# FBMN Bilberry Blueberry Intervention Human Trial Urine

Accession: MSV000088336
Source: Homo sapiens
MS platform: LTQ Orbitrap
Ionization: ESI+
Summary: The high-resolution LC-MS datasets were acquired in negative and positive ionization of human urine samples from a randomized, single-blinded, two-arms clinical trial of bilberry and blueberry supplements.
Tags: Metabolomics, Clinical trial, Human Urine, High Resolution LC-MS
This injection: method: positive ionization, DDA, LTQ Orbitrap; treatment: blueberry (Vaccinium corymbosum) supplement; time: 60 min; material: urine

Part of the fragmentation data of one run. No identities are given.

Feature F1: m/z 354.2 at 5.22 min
85.3,2817
92.7,1244
92.8,1393
92.8,1556
92.8,1882
92.8,1588
92.8,1857
92.8,1301
94.9,1135
120.1,1357
129.6,1260
193.1,10000
193.6,1415
193.6,1643
193.7,1989
193.7,1484
200.4,1692
207.7,1554
262.8,1309
270.2,1932
283.7,3096
295.1,4265
310.2,1492
319.1,3940
336.1,1212
341.1,5220
343.3,1506
348.9,1400

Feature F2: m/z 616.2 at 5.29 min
193.4,1086
193.5,1434
193.6,1108
193.6,1414
193.7,1027
193.8,789
199.6,849
200.4,1613
207.7,866
262.8,1133
270.2,1379
283.7,2979
319.9,904
341.0,902
341.1,3806
341.2,803
343.3,1307
352.9,1206
371.1,1163
389.1,2472
407.2,1935
409.3,1205
417.1,2761
435.2,10000
467.2,2224
474.9,964
571.7,2490
598.2,3357

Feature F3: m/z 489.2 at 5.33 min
120.1,813
129.6,756
145.0,2125
163.1,3765
193.5,910
193.5,833
193.6,931
193.7,896
200.4,1049
235.1,1031
262.8,953
270.2,920
283.7,1906
321.1,10000
339.1,823
341.1,3003
341.2,751
343.3,1184
352.9,1114
367.2,876
368.2,1049
397.2,3494
398.2,2717
443.2,4368
444.2,3149
467.2,1735
472.1,767
480.4,773

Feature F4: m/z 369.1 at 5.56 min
92.7,1638
92.7,1425
92.7,1232
92.8,2228
92.8,1209
92.8,1412
92.8,1414
92.9,1307
92.9,976
94.9,966
129.6,1091
129.6,1111
177.1,4817
193.5,1622
193.5,1539
193.6,1299
193.7,1331
199.6,1133
200.4,1451
261.0,1652
262.8,1207
270.2,1786
283.7,2891
334.1,10000
341.0,1130
341.1,5024
343.3,1542
352.9,1112

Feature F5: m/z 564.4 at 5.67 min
168.2,920
172.9,1103
193.5,1171
193.6,1470
193.6,1086
193.6,1462
193.7,984
193.7,1592
193.8,1273
193.8,1649
193.8,977
199.6,1306
200.4,1815
207.7,1240
262.8,1292
270.2,1271
283.7,2571
341.0,1160
341.1,5039
341.2,1168
341.3,934
343.3,1204
352.9,1648
409.3,1300
467.2,3250
475.0,1273
480.4,1006
547.3,10000

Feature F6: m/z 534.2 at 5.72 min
156.1,500
193.5,350
193.5,392
193.6,319
193.6,471
193.6,443
193.7,403
193.7,339
193.8,309
200.4,485
207.7,433
254.1,765
262.8,536
270.2,484
283.7,973
300.1,1279
341.1,1339
343.3,393
352.9,397
464.2,493
467.2,840
472.2,474
475.0,414
478.2,809
480.4,358
488.2,10000
490.3,858
516.2,1248

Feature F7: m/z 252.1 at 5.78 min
69.7,559
69.7,1167
69.7,548
69.7,687
69.7,556
69.7,556
69.7,771
69.7,535
69.7,602
70.9,363
85.3,947
92.7,820
92.8,729
92.9,387
94.9,320
120.1,1418
120.1,518
123.1,760
129.5,557
142.9,363
166.1,4805
172.9,323
177.1,467
193.6,593
193.7,632
200.4,673
206.1,10000
234.1,3667

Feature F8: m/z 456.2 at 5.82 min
120.1,822
129.5,811
129.5,1185
129.6,923
129.6,805
129.6,1007
193.5,1284
193.5,888
193.5,990
193.6,867
193.6,892
193.6,1215
193.7,1149
195.1,1768
199.6,920
200.4,1367
207.7,837
262.8,1022
263.1,2634
283.7,2698
317.2,886
319.9,718
320.0,659
341.0,843
341.1,3665
341.2,772
343.3,724
381.2,10000

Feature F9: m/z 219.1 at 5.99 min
51.9,484
54.2,1986
54.2,2935
54.2,2524
54.3,2083
54.3,1758
69.7,1564
70.9,522
87.1,546
92.7,1428
120.1,774
135.1,1470
155.1,2478
159.1,1110
173.1,2484
177.1,479
183.1,745
191.1,893
193.8,483
201.1,10000

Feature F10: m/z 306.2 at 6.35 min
85.3,1155
85.3,1560
92.8,1226
92.8,1691
92.8,1104
92.8,1377
92.8,1368
92.8,911
92.9,1140
120.1,1052
129.5,938
191.0,2123
191.0,1160
193.5,1270
193.5,907
193.6,1538
193.6,950
193.7,929
199.6,907
200.4,1169
243.1,1140
247.1,3335
262.8,897
270.2,1630
283.7,2231
288.1,3049
289.0,2781
289.1,10000

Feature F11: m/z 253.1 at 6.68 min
69.7,203
69.7,207
69.7,212
69.7,205
69.7,255
85.3,243
92.8,211
92.8,216
148.1,10000
189.1,319
190.1,551
193.1,339
207.1,379
211.1,5186
217.1,2048
235.1,4905

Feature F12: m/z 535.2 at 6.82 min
142.9,457
168.2,472
172.9,522
193.6,781
193.6,902
193.6,435
193.6,987
193.7,670
193.7,445
193.8,521
193.8,496
200.4,991
207.6,746
242.0,428
262.8,740
270.2,931
281.1,510
283.7,1488
299.1,10000
320.1,433
341.1,2421
343.3,734
353.0,898
409.3,564
467.2,1218
474.9,641
475.2,1613
480.4,689
